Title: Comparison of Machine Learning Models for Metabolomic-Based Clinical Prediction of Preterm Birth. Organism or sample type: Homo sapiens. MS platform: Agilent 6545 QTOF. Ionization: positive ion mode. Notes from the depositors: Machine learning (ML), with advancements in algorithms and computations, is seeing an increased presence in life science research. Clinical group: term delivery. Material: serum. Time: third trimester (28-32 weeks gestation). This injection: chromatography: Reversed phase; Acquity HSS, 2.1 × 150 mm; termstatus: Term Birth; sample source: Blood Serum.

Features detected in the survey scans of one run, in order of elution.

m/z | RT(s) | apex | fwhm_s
225.109 | 351 | 1.5e3 | 4
136.056 | 351 | 1.3e3 | 5
307.155 | 351 | 1.1e3 | 3
229.076 | 351 | 7.7e2 | 4
343.066 | 351 | 7.4e2 | 4
482.189 | 351 | 4.2e3 | 3
292.070 | 351 | 3.9e3 | 5
99.080 | 351 | 3.7e3 | 5
434.158 | 351 | 2.7e3 | 3
237.109 | 351 | 2.0e3 | 5
281.098 | 351 | 1.8e3 | 3
71.086 | 351 | 1.8e3 | 5
161.064 | 351 | 1.7e3 | 6
405.205 | 351 | 1.6e3 | 3
218.087 | 351 | 1.6e3 | 3
202.112 | 351 | 1.5e3 | 3
337.093 | 351 | 8.1e2 | 3
223.048 | 351 | 7.4e2 | 3
190.001 | 351 | 6.4e2 | 3
205.082 | 351 | 3.1e3 | 3
191.128 | 351 | 2.5e3 | 3
247.086 | 351 | 2.4e3 | 3
251.088 | 351 | 2.0e3 | 9
212.098 | 351 | 1.4e3 | 3
156.068 | 351 | 1.2e3 | 5
155.038 | 351 | 9.8e2 | 3
425.211 | 351 | 8.4e2 | 3
321.122 | 351 | 8.3e2 | 3
112.990 | 351 | 7.9e2 | 5
346.164 | 351 | 7.5e2 | 2
203.105 | 351 | 7.3e2 | 5
419.194 | 351 | 6.1e2 | 3
188.000 | 352 | 1.8e3 | 5
297.170 | 352 | 1.1e3 | 3
291.050 | 352 | 6.3e2 | 4
203.065 | 352 | 2.5e3 | 3
219.097 | 352 | 1.2e3 | 7
387.167 | 352 | 1.0e3 | 3
289.147 | 352 | 9.9e2 | 3
290.044 | 352 | 7.1e2 | 5
273.109 | 352 | 6.7e2 | 4
194.088 | 352 | 1.2e3 | 3
507.276 | 352 | 7.2e2 | 9
375.234 | 353 | 3.4e3 | 8
244.263 | 353 | 2.5e3 | 4
119.541 | 353 | 6.6e2 | 4
141.091 | 353 | 6.4e2 | 4
241.104 | 353 | 2.0e3 | 4
329.192 | 353 | 1.5e3 | 7
581.349 | 354 | 2.7e3 | 8
235.092 | 354 | 1.9e3 | 7
283.151 | 354 | 1.8e3 | 4
179.599 | 354 | 1.2e3 | 3
265.103 | 354 | 8.5e2 | 4
129.091 | 354 | 7.2e2 | 4
259.151 | 354 | 2.4e3 | 4
211.095 | 354 | 1.3e3 | 7
214.074 | 354 | 6.2e2 | 3
105.051 | 355 | 1.1e3 | 4
305.135 | 355 | 6.5e2 | 5
363.272 | 355 | 6.6e2 | 2
355.125 | 356 | 7.8e2 | 4
241.140 | 356 | 6.6e2 | 17
279.155 | 357 | 2.0e3 | 11
285.166 | 357 | 3.3e3 | 4
105.033 | 357 | 8.4e2 | 3
551.301 | 357 | 6.5e2 | 8
149.060 | 357 | 2.4e3 | 3
625.375 | 358 | 1.9e3 | 7
420.263 | 358 | 9.1e2 | 9
152.016 | 358 | 1.1e3 | 4
289.140 | 358 | 1.3e3 | 4
327.176 | 358 | 8.1e2 | 5
139.112 | 359 | 1.2e3 | 4
195.098 | 359 | 2.9e3 | 4
217.081 | 359 | 7.9e2 | 7
343.172 | 359 | 6.1e2 | 9
333.143 | 360 | 1.8e3 | 3
144.138 | 360 | 1.5e3 | 4
155.106 | 360 | 7.2e2 | 4
243.156 | 360 | 2.8e3 | 6
209.078 | 360 | 1.1e3 | 5
326.193 | 360 | 1.0e3 | 4
262.140 | 360 | 7.7e2 | 3
125.541 | 360 | 6.4e2 | 4
669.401 | 361 | 9.4e2 | 7
346.196 | 361 | 8.9e2 | 7
283.114 | 361 | 2.9e3 | 3
318.130 | 361 | 8.1e2 | 3
295.150 | 362 | 1.8e3 | 4
217.046 | 362 | 7.4e2 | 4
244.263 | 363 | 2.8e3 | 3
271.151 | 363 | 2.6e3 | 7
149.023 | 363 | 2.4e3 | 4
239.028 | 363 | 7.1e2 | 3
242.247 | 363 | 1.5e3 | 4
341.156 | 364 | 2.4e3 | 4
261.108 | 364 | 1.6e3 | 6
181.122 | 364 | 1.0e3 | 4
167.106 | 365 | 9.2e2 | 4
223.094 | 365 | 1.2e3 | 6
464.290 | 365 | 1.2e3 | 10
313.161 | 365 | 7.6e2 | 8
177.148 | 365 | 6.1e2 | 4
327.140 | 365 | 6.1e2 | 5
111.080 | 365 | 1.7e3 | 3
368.208 | 365 | 8.7e2 | 8
287.147 | 366 | 1.3e3 | 6
235.130 | 366 | 2.3e3 | 9
247.153 | 366 | 9.2e2 | 5
143.054 | 366 | 7.0e2 | 4
163.567 | 366 | 1.1e3 | 4
251.124 | 367 | 1.7e3 | 10
291.118 | 367 | 1.1e3 | 9
317.192 | 367 | 1.1e3 | 4
319.114 | 367 | 6.3e2 | 10
315.155 | 367 | 1.8e3 | 6
236.127 | 367 | 9.0e2 | 3
239.088 | 367 | 3.4e3 | 3
213.575 | 367 | 1.4e3 | 4
329.158 | 367 | 1.3e3 | 5
172.133 | 367 | 1.2e3 | 4
257.135 | 367 | 7.9e2 | 9
245.186 | 367 | 7.1e2 | 3
192.099 | 368 | 6.3e2 | 4
255.120 | 368 | 1.9e3 | 5
231.060 | 368 | 8.3e2 | 3
193.062 | 368 | 1.5e3 | 5
390.221 | 368 | 9.7e2 | 7
178.086 | 369 | 2.1e3 | 3
253.140 | 369 | 2.0e3 | 7
508.315 | 369 | 1.2e3 | 9
277.103 | 369 | 6.5e2 | 4
185.117 | 369 | 1.4e3 | 4
141.554 | 369 | 1.4e3 | 4
287.080 | 369 | 6.1e2 | 3
164.107 | 370 | 1.0e3 | 3
287.182 | 370 | 1.7e3 | 7
109.101 | 370 | 6.0e2 | 7
339.176 | 370 | 7.1e2 | 8
285.094 | 371 | 4.8e3 | 3
293.135 | 371 | 2.7e3 | 4
412.234 | 371 | 6.3e2 | 7
551.339 | 371 | 4.9e3 | 8
125.095 | 371 | 8.0e2 | 4
208.094 | 372 | 1.3e3 | 4
233.075 | 372 | 9.5e2 | 4
147.080 | 372 | 6.5e2 | 5
211.093 | 372 | 1.7e3 | 4
134.546 | 372 | 8.8e2 | 3
552.341 | 373 | 1.2e3 | 8
265.140 | 373 | 1.3e3 | 17
318.130 | 373 | 1.1e3 | 3
312.177 | 373 | 7.9e2 | 4
233.114 | 374 | 2.4e3 | 7
477.265 | 374 | 6.6e2 | 10
361.218 | 374 | 6.4e2 | 3
244.263 | 374 | 3.1e3 | 4
242.247 | 374 | 1.7e3 | 4
302.231 | 374 | 1.4e3 | 3
236.128 | 375 | 1.9e3 | 3
209.078 | 375 | 9.2e2 | 5
595.365 | 375 | 3.9e3 | 8
241.140 | 375 | 1.0e3 | 5
180.048 | 376 | 3.7e3 | 3
305.135 | 376 | 1.5e3 | 6
341.192 | 376 | 9.5e2 | 4
327.176 | 376 | 6.7e2 | 5
521.291 | 376 | 6.6e2 | 9
237.109 | 376 | 3.2e3 | 5
596.367 | 376 | 9.8e2 | 8
337.124 | 377 | 3.0e3 | 4
205.083 | 377 | 3.4e3 | 4
355.171 | 378 | 9.9e2 | 3
264.156 | 378 | 1.2e3 | 3
231.098 | 378 | 9.9e2 | 9
227.127 | 379 | 1.4e3 | 7
289.102 | 379 | 9.9e2 | 7
255.120 | 379 | 4.1e3 | 4
281.135 | 379 | 3.7e3 | 4
303.119 | 379 | 3.7e3 | 4
169.086 | 379 | 9.5e2 | 8
241.104 | 379 | 8.7e2 | 5
639.391 | 379 | 2.6e3 | 8
249.109 | 379 | 1.8e3 | 9
105.033 | 379 | 1.4e3 | 3
303.083 | 379 | 1.2e3 | 3
239.125 | 380 | 1.4e3 | 5
285.166 | 380 | 1.2e3 | 4
223.093 | 380 | 2.4e3 | 4
242.175 | 380 | 2.3e3 | 3
247.093 | 380 | 1.6e3 | 3
139.112 | 380 | 7.5e2 | 3
326.981 | 380 | 6.1e2 | 3
261.109 | 380 | 4.5e3 | 4
133.064 | 380 | 8.9e2 | 4
217.081 | 380 | 7.8e2 | 4
127.112 | 380 | 7.4e2 | 4
126.549 | 381 | 9.3e2 | 4
155.106 | 381 | 8.8e2 | 4
323.145 | 381 | 7.5e2 | 18
683.417 | 381 | 1.5e3 | 8
363.215 | 381 | 1.1e3 | 4
353.203 | 382 | 1.3e3 | 9
565.317 | 382 | 6.8e2 | 8
499.250 | 382 | 6.5e2 | 4
209.114 | 382 | 3.7e3 | 4
212.163 | 383 | 1.3e3 | 3
230.174 | 383 | 9.5e2 | 3
223.149 | 383 | 6.3e2 | 7
252.156 | 383 | 4.8e3 | 3
279.156 | 383 | 1.9e3 | 12
299.145 | 383 | 9.2e2 | 6
222.146 | 384 | 4.8e3 | 8
235.094 | 384 | 2.8e3 | 4
727.443 | 384 | 7.9e2 | 7
609.343 | 384 | 7.1e2 | 7
279.119 | 385 | 9.4e2 | 4
285.129 | 385 | 1.8e3 | 4
202.081 | 385 | 7.1e2 | 3
252.123 | 386 | 2.7e3 | 3
375.216 | 386 | 1.4e3 | 8
155.038 | 386 | 7.3e2 | 4
122.096 | 386 | 2.7e3 | 4
342.106 | 386 | 1.8e3 | 4
389.250 | 387 | 2.6e3 | 7
121.089 | 387 | 8.3e2 | 3
344.104 | 387 | 6.4e2 | 3
397.229 | 387 | 1.3e3 | 9
329.156 | 387 | 1.0e3 | 7
123.044 | 387 | 6.6e2 | 4
193.062 | 387 | 6.1e2 | 4
243.156 | 387 | 4.4e3 | 4
242.247 | 388 | 1.4e3 | 4
195.098 | 388 | 1.3e3 | 5
105.033 | 388 | 6.6e2 | 4
341.193 | 388 | 9.1e2 | 4
265.103 | 389 | 7.7e2 | 11
340.208 | 389 | 4.8e3 | 3
246.242 | 389 | 2.3e3 | 3
419.242 | 389 | 1.2e3 | 8
241.104 | 390 | 8.2e2 | 4
191.104 | 390 | 3.3e3 | 15
433.276 | 390 | 1.8e3 | 7
244.263 | 391 | 3.1e3 | 4
214.143 | 391 | 8.4e2 | 4
216.195 | 391 | 7.5e2 | 3
478.305 | 391 | 6.7e2 | 10
339.176 | 391 | 1.3e3 | 9
314.231 | 392 | 7.2e2 | 4
219.174 | 392 | 7.5e2 | 6
302.031 | 392 | 7.2e2 | 4
441.255 | 392 | 9.7e2 | 8
477.302 | 393 | 3.0e3 | 9
219.097 | 393 | 1.2e3 | 5
157.122 | 393 | 1.0e3 | 4
139.111 | 393 | 6.7e2 | 4
257.075 | 394 | 1.0e3 | 4
213.111 | 394 | 1.0e3 | 5
178.099 | 394 | 1.9e3 | 3
463.268 | 394 | 6.5e2 | 7
237.145 | 394 | 4.0e3 | 7
146.546 | 394 | 1.6e3 | 4
205.122 | 395 | 1.3e3 | 4
280.187 | 395 | 6.6e2 | 7
522.331 | 395 | 9.2e2 | 9
263.124 | 395 | 1.9e3 | 7
253.140 | 395 | 1.6e3 | 8
267.120 | 396 | 4.9e3 | 5
521.328 | 396 | 3.8e3 | 9
122.096 | 396 | 2.7e3 | 5
277.176 | 396 | 8.9e2 | 4
370.257 | 396 | 1.2e3 | 3
311.109 | 396 | 6.4e2 | 3
243.158 | 397 | 1.3e3 | 4
236.161 | 397 | 8.7e2 | 4
327.212 | 397 | 7.8e2 | 11
206.118 | 397 | 6.2e2 | 3
171.138 | 397 | 1.4e3 | 4
260.221 | 397 | 9.2e2 | 3
285.165 | 397 | 1.2e3 | 12
261.169 | 397 | 1.1e3 | 4
170.575 | 397 | 8.9e2 | 3
287.182 | 398 | 1.4e3 | 4
305.134 | 398 | 1.8e3 | 5
565.354 | 398 | 4.2e3 | 8
331.208 | 398 | 2.3e3 | 6
214.143 | 398 | 9.3e2 | 4
352.172 | 399 | 4.8e3 | 3
285.130 | 399 | 1.8e3 | 4
609.380 | 400 | 3.9e3 | 9
269.114 | 400 | 8.1e2 | 3
310.198 | 400 | 7.6e2 | 4
142.562 | 400 | 6.8e2 | 3
331.151 | 401 | 2.2e3 | 4
241.177 | 401 | 1.4e3 | 3
610.383 | 401 | 1.1e3 | 8
311.145 | 401 | 9.4e2 | 9
247.130 | 401 | 7.9e2 | 13
257.136 | 401 | 6.5e2 | 9
653.406 | 402 | 3.1e3 | 9
313.161 | 402 | 2.6e3 | 5
252.120 | 403 | 3.1e3 | 3
271.114 | 403 | 2.0e3 | 5
375.234 | 403 | 1.9e3 | 5
223.130 | 404 | 7.4e2 | 4
328.180 | 404 | 6.4e2 | 7
238.142 | 404 | 1.0e3 | 5
321.166 | 404 | 6.7e2 | 5
207.098 | 405 | 1.9e3 | 4
697.432 | 405 | 1.7e3 | 9
327.176 | 405 | 3.8e3 | 11
360.211 | 405 | 1.7e3 | 9
382.224 | 406 | 2.3e3 | 10
301.161 | 406 | 7.7e2 | 6
340.210 | 406 | 2.6e3 | 3
406.218 | 406 | 1.7e3 | 8
269.171 | 406 | 1.7e3 | 4
208.133 | 406 | 1.0e3 | 5
261.109 | 407 | 2.0e3 | 4
237.145 | 407 | 3.4e3 | 5
741.458 | 407 | 1.1e3 | 8
237.109 | 407 | 3.3e3 | 8
242.247 | 407 | 1.3e3 | 4
158.153 | 407 | 1.1e3 | 5
227.126 | 407 | 1.1e3 | 4
334.236 | 408 | 1.1e3 | 3
257.171 | 408 | 6.5e2 | 5
404.237 | 408 | 2.2e3 | 8
419.259 | 408 | 1.1e3 | 8
329.192 | 408 | 9.7e2 | 7
112.059 | 408 | 8.6e2 | 3
123.080 | 408 | 1.5e3 | 21
142.122 | 408 | 8.4e2 | 4
267.120 | 409 | 2.2e3 | 3
244.263 | 409 | 2.0e3 | 4
81.520 | 409 | 8.0e2 | 63
178.122 | 409 | 6.7e2 | 4
183.101 | 409 | 2.2e3 | 14
248.125 | 409 | 1.4e3 | 4
399.197 | 409 | 9.3e2 | 4
249.145 | 409 | 2.7e3 | 4
217.081 | 409 | 1.6e3 | 4
210.146 | 409 | 9.1e2 | 3
382.725 | 409 | 7.5e2 | 10
226.143 | 409 | 7.5e2 | 3
195.099 | 410 | 6.7e2 | 4
234.110 | 410 | 6.5e2 | 4
426.250 | 410 | 2.2e3 | 8
277.104 | 410 | 1.8e3 | 4
126.549 | 410 | 1.6e3 | 4
231.098 | 410 | 8.5e2 | 5
292.189 | 410 | 1.5e3 | 6
339.176 | 410 | 1.1e3 | 4
425.213 | 410 | 9.8e2 | 4
177.088 | 410 | 8.7e2 | 4
213.111 | 410 | 8.2e2 | 5
345.187 | 410 | 8.0e2 | 5
155.106 | 411 | 1.2e3 | 4
211.595 | 411 | 1.0e3 | 5
205.119 | 411 | 7.2e2 | 6
370.257 | 411 | 1.7e3 | 3
219.174 | 411 | 6.6e2 | 3
277.140 | 412 | 2.4e3 | 7
407.204 | 412 | 9.9e2 | 4
426.752 | 412 | 8.2e2 | 9
448.263 | 412 | 1.6e3 | 9
308.184 | 412 | 6.8e2 | 3
315.177 | 413 | 8.0e2 | 5
264.158 | 413 | 1.2e3 | 4
337.124 | 414 | 1.7e3 | 4
389.213 | 414 | 7.9e2 | 8
369.142 | 414 | 6.4e2 | 4
263.161 | 414 | 2.0e3 | 5
470.276 | 414 | 1.2e3 | 9
457.202 | 414 | 6.6e2 | 3
267.156 | 415 | 9.1e2 | 2
323.182 | 415 | 8.4e2 | 5
295.069 | 415 | 6.3e2 | 4
195.137 | 415 | 2.1e3 | 6
301.198 | 415 | 1.9e3 | 6
238.146 | 415 | 1.6e3 | 5
323.146 | 415 | 8.1e2 | 10
202.120 | 415 | 7.8e2 | 3
142.056 | 415 | 1.8e3 | 4
153.091 | 415 | 1.5e3 | 4
230.175 | 415 | 1.0e3 | 5
355.171 | 415 | 1.0e3 | 4
287.080 | 415 | 9.9e2 | 5
298.073 | 415 | 7.0e2 | 4
326.051 | 415 | 7.0e2 | 5
443.194 | 416 | 3.2e3 | 3
157.122 | 416 | 2.6e3 | 4
125.096 | 416 | 2.6e3 | 4
203.127 | 416 | 1.7e3 | 4
302.044 | 416 | 1.1e3 | 4
112.036 | 416 | 1.1e3 | 4
309.130 | 416 | 1.1e3 | 5
471.192 | 416 | 7.0e2 | 3
132.549 | 416 | 2.4e3 | 4
